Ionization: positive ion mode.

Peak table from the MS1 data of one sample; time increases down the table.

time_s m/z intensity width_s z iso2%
288 169.045 2.5e3 27 - -
289 126.989 4.1e3 6 - -
289 273.955 3.1e3 17 - -
289 229.142 2.7e3 3 - -
289 225.911 2.6e3 2 - -
290 353.157 9.9e3 2 - -
290 231.907 5.5e3 107 - -
290 282.907 3.2e3 3 - -
291 82.014 4.8e3 129 - -
291 365.280 4.4e3 2 - -
291 255.010 2.9e3 14 - -
292 208.943 5.5e3 123 - -
292 255.157 3.2e3 3 - -
292 111.009 2.5e3 117 - -
293 256.954 3.0e3 8 - -
293 218.974 2.7e3 4 - -
293 350.142 3.2e3 3 - -
293 627.537 2.8e3 4 - -
294 129.978 3.2e3 6 - -
294 301.288 2.5e3 2 - -
295 255.945 1.1e4 15 - -
295 229.139 2.7e3 6 - -
297 128.019 8.0e3 127 - -
297 229.142 2.7e3 2 - -
297 218.974 2.6e3 4 - -
297 225.911 2.8e3 8 - -
298 344.219 5.7e3 3 - -
298 635.313 4.5e3 3 1 -
298 627.531 3.0e3 19 - -
298 318.158 6.7e3 2 2 -
298 180.101 5.0e3 3 - -
298 619.346 4.0e3 3 1 -
298 357.084 3.3e3 5 2 -
298 614.181 7.3e3 3 1 -
298 219.896 3.4e3 41 - -
298 700.128 3.1e3 3 1 -
298 348.081 2.8e3 3 2 -
299 288.291 9.0e3 3 1 -
299 288.287 8.3e3 3 1 -
299 385.305 4.5e3 2 - -
